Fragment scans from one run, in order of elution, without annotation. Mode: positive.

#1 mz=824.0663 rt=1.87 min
strong (>30%): 203.0532 644.0125
medium (5-30%): 175.0301 182.9902 189.0514 199.0780 420.9789 505.6028 519.9206 560.9235 595.8691 605.9163 606.7370 623.8210 643.9222 645.0175 646.0226 664.9577

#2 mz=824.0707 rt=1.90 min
strong (>30%): 203.0571 644.0101
medium (5-30%): 80.9463 204.0580 205.0843 436.8992 482.8038 599.9703 602.9228 622.0283 643.0794 644.9788 645.0165 653.2961 716.8862 724.9467 745.8892 747.0961

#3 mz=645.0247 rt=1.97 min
strong (>30%): 177.9862 404.0215 441.6767 474.7474 509.5766 530.6219 582.7957 591.2389 627.9719

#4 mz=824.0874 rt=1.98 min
strong (>30%): 203.0538 644.0121 645.0029
medium (5-30%): 294.9480 397.0007 432.9766 572.8870 615.0438 623.0375 645.0555 648.5285 684.8204 706.9038 733.0619 747.0730 747.8426
weak (<5%): 433.5218 545.7665

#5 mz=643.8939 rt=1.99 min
strong (>30%): 175.0333 284.8693 285.0260 292.1082 324.9969 347.0069 420.8396 464.9035 494.7868 529.8624 562.9155 643.8916

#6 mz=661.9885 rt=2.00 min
strong (>30%): 622.0297 659.9824
medium (5-30%): 200.9557 248.9447 310.8281 324.0045 409.8695 424.9654 457.9838 463.9816 476.8365 529.8468 566.0463 593.0212 593.7930 625.9742 647.2511 661.9860

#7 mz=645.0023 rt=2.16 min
strong (>30%): 80.9487 254.9495 274.0929 348.8134 350.8729 387.1335 428.9578 447.8411 448.9457 454.8480 479.8962 494.8238 518.7880 602.8762 641.9736

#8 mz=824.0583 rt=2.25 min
strong (>30%): 203.0526 644.0164 645.0152
medium (5-30%): 135.0034 199.0595 204.0523 317.1013 332.8728 493.8738 506.9295 537.9998 545.8531 554.2632 570.8292 643.9388 726.0586 729.4480 782.6541

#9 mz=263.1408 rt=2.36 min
strong (>30%): 263.1376
medium (5-30%): 113.0629 130.0502 131.0856 158.1204 162.9907 220.0895 245.0815

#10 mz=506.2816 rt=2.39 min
strong (>30%): 506.2816
medium (5-30%): 159.0899 170.0624 173.1346 195.0890 255.1147 271.1803 288.2087 289.2008 305.7042 316.1264 328.9781 390.0027 459.9144 488.3087 488.5941 501.5378 501.7746

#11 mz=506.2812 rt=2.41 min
strong (>30%): 506.2827
medium (5-30%): 129.0987 131.0812 147.0745 159.0930 160.0936 201.1244 235.1136 272.1873 288.2069 344.8749 370.7104 401.2881 435.2414 443.4187 459.2454 482.2565 484.5124

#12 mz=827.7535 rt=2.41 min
strong (>30%): 203.0523 644.0094 827.7552
medium (5-30%): 239.1401 313.1988 491.2163 645.0280 670.5493 748.3558 766.7629 769.6628 792.3895 793.4149 797.1996 815.7371 818.8186 825.2330 825.4485

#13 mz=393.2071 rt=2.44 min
strong (>30%): 393.2099
medium (5-30%): 135.0876 214.9194 223.0483 288.0545 295.6851 308.0112 340.9933 347.1890 391.3219

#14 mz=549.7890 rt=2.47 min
strong (>30%): 549.7859
medium (5-30%): 110.0723 111.0763 156.1153 159.0948 175.1211 243.1090 256.1118 296.1525 315.0074 384.8659 435.1755 453.2056
weak (<5%): 90.9772 157.1234 199.0820 203.0498 324.1389

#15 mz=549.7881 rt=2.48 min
strong (>30%): 549.7906
medium (5-30%): 110.0725 125.0706 130.0665 183.1032 189.0544 271.1788 279.1262 296.1526 324.1507 339.1262 357.1384 385.1564 414.9293 448.9173 463.7481 538.2959
weak (<5%): 253.1036

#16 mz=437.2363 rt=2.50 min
strong (>30%): 437.2377
medium (5-30%): 123.1192 222.1184 290.0124 394.2457
weak (<5%): 141.0222 186.9460 202.0041 236.1617 254.8959 265.0416 278.1025 320.8641 376.2348 380.9567 384.9906 419.0905 422.9818

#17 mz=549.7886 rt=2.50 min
strong (>30%): 549.7889
medium (5-30%): 110.0739 132.0771 157.0977 159.0247 159.0926 240.1133 254.1450 271.0312 296.1657 308.9107 316.1213 324.1341 410.9425 472.7509 522.2170 538.0474 541.2641

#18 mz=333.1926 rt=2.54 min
strong (>30%): 333.1881
medium (5-30%): 131.0412 132.0108 249.8700 265.0588 298.0939 331.1679
weak (<5%): 128.9521 151.0974 277.1900 331.2056

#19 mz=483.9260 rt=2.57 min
strong (>30%): 481.2632
medium (5-30%): 80.9488 82.9458 86.0973 173.1317 239.1222 253.1653 262.1224 306.2189 313.0795 350.8922 371.9109 410.8447 416.7222 423.2630 458.2301 468.0069 482.2686

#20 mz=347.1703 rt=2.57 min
strong (>30%): 347.1729
medium (5-30%): 136.9340 140.0688 144.9913 226.9736 233.1267 241.0489 245.1495 253.0426 267.9845 280.9506 290.1750 304.0158 330.7222

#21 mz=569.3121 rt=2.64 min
strong (>30%): 569.3140
weak (<5%): 164.1836 173.1261 226.1591 256.8239 298.1897 351.0475 363.0740 397.2731 411.2778 420.8430 421.4937 428.0189 435.6667 498.9358 509.5954 549.7919 554.2787

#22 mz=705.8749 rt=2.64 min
strong (>30%): 644.0116
medium (5-30%): 129.1023 204.0408 228.1397 238.1318 378.0277 455.7554 483.2730 492.7779 564.3753 577.9693 587.3246 594.3168 614.3345 645.0375 667.8615 668.4151 686.9019

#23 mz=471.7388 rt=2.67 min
strong (>30%): 86.0973 132.1022 324.1481
medium (5-30%): 87.1007 110.0712 169.0766 173.1268 195.0891 245.1819 246.1986 251.1332 296.1550 306.1190 325.1575 341.1476 350.1566 397.1790 406.1967

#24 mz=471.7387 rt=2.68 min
strong (>30%): 86.0969 132.1033
medium (5-30%): 87.1012 110.0741 201.1232 245.1862 246.1915 296.1519 306.1171 324.1465 325.1490 397.1878 397.6886 435.1775
weak (<5%): 133.1064 159.1025 332.2258

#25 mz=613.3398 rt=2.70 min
strong (>30%): 613.3396
medium (5-30%): 185.1371 197.0168 320.9129 346.7295 354.1698 376.9575 409.0048 459.0670 460.8492 468.1901 496.7819 496.9444 522.7849 567.7515 574.0985 590.8694 601.0251

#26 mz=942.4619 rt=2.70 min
strong (>30%): 942.4642
medium (5-30%): 201.1302 234.0994 292.1102 324.1475 435.1783 456.1839 466.8623 545.2767 551.8218 588.9379 677.3328 704.3794 808.4429 843.7038 875.8298 906.4302 940.0941

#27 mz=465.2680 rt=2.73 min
strong (>30%): 465.2681
weak (<5%): 260.1040 278.8892 285.1296 287.1242 320.6730 321.1413 352.9525 397.9902 402.8772 442.9590 463.2554

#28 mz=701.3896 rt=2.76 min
strong (>30%): 644.0140 645.0115 701.3912
medium (5-30%): 178.0452 204.0901 226.1136 260.9475 295.9095 374.1559 376.9385 379.0226 404.9522 547.1968 549.7522 590.9693 644.9373 675.1816 695.7828

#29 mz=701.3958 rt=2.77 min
strong (>30%): 644.0139 645.0135 701.3865
medium (5-30%): 83.0235 98.0592 444.9019 520.2480 550.6776 559.9788 561.8842 589.8882 616.7302 624.9423 629.9186 633.9918 644.9642 646.0251 699.4378

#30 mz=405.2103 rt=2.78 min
strong (>30%): 405.2133
medium (5-30%): 172.0901 180.0992 185.1199 226.1108 229.1236 246.0255 288.7706 314.8912 320.9966 347.2018 361.0070 366.7703 403.1897
weak (<5%): 250.9388

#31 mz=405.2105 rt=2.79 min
strong (>30%): 405.2124
medium (5-30%): 126.0167 156.1145 185.1217 209.0130 213.9245 234.9353 269.1783 285.9820 291.1164 297.6903 336.1541 343.1403 345.1390 361.9340 361.9727 402.1423 403.1998

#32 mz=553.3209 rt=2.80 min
strong (>30%): 553.3189
medium (5-30%): 86.0996 133.1054 135.0022 176.0714 245.1854 332.2190 345.1306 465.1120 513.0634 543.7551
weak (<5%): 218.9831 367.1588 392.7728 392.8873 394.9025 524.1968 551.3016

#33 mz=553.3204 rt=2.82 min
strong (>30%): 553.3196
medium (5-30%): 268.0669 275.0692 341.0858 377.0910 378.1305 395.9239 400.9140 408.1346 414.9773 434.0133 442.9474 490.8661 492.8677 493.2269 503.1688 551.3229
weak (<5%): 430.1830

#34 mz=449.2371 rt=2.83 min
strong (>30%): 449.2362
medium (5-30%): 113.0274 179.0519 201.0305 261.1327 273.1124 281.0340 310.0863 311.0461 313.2410 332.1117 359.9580 377.2170 388.1752 391.2397 392.0380 392.2322 423.0648

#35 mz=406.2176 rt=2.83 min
strong (>30%): 406.2165
medium (5-30%): 149.1347 153.1302 158.0125 187.1101 202.1034 220.0365 233.0709 237.1090 242.9942 265.1740 270.1078 287.9899 303.1107 327.0181 344.1715 358.8820 373.7336

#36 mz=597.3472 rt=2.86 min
strong (>30%): 597.3430
medium (5-30%): 207.1052 255.1172 267.1294 276.8897 289.9946 302.1693 350.0372 359.1183 396.8659 416.4475 445.5282 498.4281 519.2585 561.9250 575.2659 578.0624 595.3521

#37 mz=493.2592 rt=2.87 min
strong (>30%): 493.2628
medium (5-30%): 141.0166 287.1185 289.0098 292.0600 322.2045 392.8897 392.9720 408.1268 425.0941 434.9554 435.2520 437.2580
weak (<5%): 294.9576 314.9607 329.1753 331.2210 393.1026

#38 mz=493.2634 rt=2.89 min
strong (>30%): 493.2651
medium (5-30%): 188.0727 220.0286 297.1892 306.9759 318.1024 319.1565 385.7800 389.2008 402.4084 418.1776 422.2491 435.1556 457.2222 467.9889 491.2207
weak (<5%): 164.9206 251.1797

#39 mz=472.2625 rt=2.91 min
strong (>30%): 472.2574
medium (5-30%): 89.0574 103.0389 142.9415 188.9745 246.8978 258.9201 278.8882 297.8821 315.1953 323.8900 327.9719 330.9290 357.0625 376.9064 392.3008 414.9857 430.0261

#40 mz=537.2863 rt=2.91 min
strong (>30%): 140.0669 206.9619 252.9086 273.1110 291.0965 317.1845 334.9516 335.0226 343.1215 349.1076 351.0145 356.9928 362.1635 376.2132 383.0553 422.2211 514.2311 520.1274

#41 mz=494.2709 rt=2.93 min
strong (>30%): 494.2676
medium (5-30%): 260.7851 296.9393 301.1824 308.1163 342.9901 350.2325 382.7267 389.9195 406.0320 409.9353 410.8304 421.2357 433.2385 457.0055 461.2050 470.1453 475.9375

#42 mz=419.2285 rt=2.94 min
strong (>30%): 419.2276
medium (5-30%): 108.0470 143.0974 222.9496 296.0130 302.0173 315.0316 326.9678 334.9911 347.2085 351.0416 361.1913 362.2285 364.0633 384.6611 408.1015
weak (<5%): 108.1171 268.0336

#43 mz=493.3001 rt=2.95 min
strong (>30%): 493.2981
medium (5-30%): 178.1191
weak (<5%): 89.0622 124.0834 126.1441 169.0320 173.0768 213.1628 215.0486 227.9437 232.9337 328.9139 406.8608 426.4930 427.2193 431.2075 456.2325 465.1287

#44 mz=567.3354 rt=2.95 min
strong (>30%): 567.3342
medium (5-30%): 154.9611 161.1289 181.0165 197.0146 224.0589 254.9550 272.9285 361.3559 367.2532 371.2203 389.2379 407.0309 407.2447 424.9447 565.2529
weak (<5%): 115.9629 443.1032

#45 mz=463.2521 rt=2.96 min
strong (>30%): 463.2504
medium (5-30%): 160.9722 214.9282 216.1220 257.9092 261.1090 291.9803 312.0414 341.0393 350.7107 389.1697 391.2310 405.2447 423.1438 437.4468
weak (<5%): 277.1935 282.9459 433.8750

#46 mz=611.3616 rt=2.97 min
strong (>30%): 611.3651
medium (5-30%): 95.0518 157.0821 164.8971 267.1660 407.4837 451.2747 462.1685 484.2399 488.0872 501.2170 510.2919 535.2123 549.3461 557.2393 594.3474 609.3544 609.8273

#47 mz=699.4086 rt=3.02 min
strong (>30%): 644.0116 699.4143
medium (5-30%): 86.1000 143.0469 173.1354 231.1470 321.2396 331.1759 376.2057 386.9012 481.2840 539.0725 544.9902 565.9848 614.2668 616.8041 675.3187 697.3997

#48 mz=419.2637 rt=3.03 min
strong (>30%): 419.2648
medium (5-30%): 202.1081 254.1136 276.1377 277.0555 299.1448 300.1440 315.9934 330.8967 354.3739 369.0002 417.2803
weak (<5%): 252.1158 265.8649 294.0856 300.9872 397.9831 417.2431

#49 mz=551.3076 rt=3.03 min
strong (>30%): 551.3065
medium (5-30%): 184.1056 193.1329 198.9824 205.0448 214.9219 254.1668 267.1325 317.0523 339.2870 389.0199 400.2579 442.7635 461.1525 479.2860 493.2995 542.9377 549.2750

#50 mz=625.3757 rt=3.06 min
strong (>30%): 622.0288
medium (5-30%): 540.0092 623.0344 625.3789

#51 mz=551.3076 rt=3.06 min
strong (>30%): 551.3052
medium (5-30%): 254.1550 256.1971 303.9693 353.2226 358.1783 389.8840 395.8392 410.8916 411.9046 412.7363 445.1629 445.9341 450.8304 451.1785 509.0158 543.8277 549.2893

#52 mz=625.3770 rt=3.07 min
strong (>30%): 622.0281 623.0328
medium (5-30%): 540.0082 625.3769

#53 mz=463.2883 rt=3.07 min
strong (>30%): 463.2908
medium (5-30%): 203.0723 288.1603
weak (<5%): 80.9487 195.9672 212.8348 218.0120 256.0615 289.1642 294.8113 298.1312 307.0754 371.8365 373.7259 380.7072 386.8085 388.9366 404.2379

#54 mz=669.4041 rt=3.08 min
strong (>30%): 669.4012
weak (<5%): 186.1096 187.1145 200.1758 225.9289 376.0122 382.2253 384.1618 387.2032 417.1057 428.1718 464.7618 477.9955 517.2125 622.0124 635.8624 641.2897 651.2172

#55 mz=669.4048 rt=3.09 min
strong (>30%): 669.4034
medium (5-30%): 622.0286
weak (<5%): 117.0946 130.0679 189.0740 311.1461 403.9659 441.9875 456.0367 477.2631 485.5788 507.9025 530.8859 539.6214 581.1932 585.9039 623.0454 635.4601

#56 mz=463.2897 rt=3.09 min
strong (>30%): 463.2881
medium (5-30%): 288.1591
weak (<5%): 113.9390 203.0723 204.0705 211.8700 248.0409 253.1999 269.1908 289.1656 342.9852 391.9653 421.1688 429.2271 447.2552 461.2710 461.4839 461.5100

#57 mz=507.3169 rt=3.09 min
strong (>30%): 507.3134
weak (<5%): 75.8940 80.0496 111.0470 124.9872 174.0816 193.1351 199.0205 211.1000 216.8936 298.1695 318.9618 333.2376 343.9786 347.7446 375.9892 417.1072 490.0287

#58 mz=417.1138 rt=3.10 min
strong (>30%): 228.0354 246.0453 264.0558 417.1115
medium (5-30%): 156.0179 229.0369 247.0459 265.0593 299.1430
weak (<5%): 219.7863

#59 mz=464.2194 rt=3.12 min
strong (>30%): 464.2193
medium (5-30%): 297.1245 298.1250
weak (<5%): 167.0939 180.1054 200.0706 238.1058 284.1132 288.1589 299.1400 331.1708 344.1744 390.1837 391.1888 404.1921 405.2085 447.2356 462.2848

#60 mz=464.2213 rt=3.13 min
strong (>30%): 464.2210
medium (5-30%): 297.1240 298.1281
weak (<5%): 177.1105 225.1007 228.0381 251.1704 253.1618 263.1297 269.1215 288.1598 289.1592 330.1623 404.1904 405.1173 412.2859 422.8672 447.2345

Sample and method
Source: Homo sapiens
Acquired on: maXis
Study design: Human blood plasma was collected over time after a dose of probe drugs (omeprazole, dextromethorphan, caffeine, midazolam) before and after antibiotic treatment to test how the gut microbiome affects drug metabolism. The data also serve to test ion identity networking.
Preparation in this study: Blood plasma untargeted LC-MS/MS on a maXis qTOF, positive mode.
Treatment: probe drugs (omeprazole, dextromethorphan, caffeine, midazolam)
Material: blood plasma
Method: LC-MS/MS positive mode maXis
Time: 000 min after dosing
Clinical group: before antibiotics
Project: INN - Drug Metabolism Blood
Keywords: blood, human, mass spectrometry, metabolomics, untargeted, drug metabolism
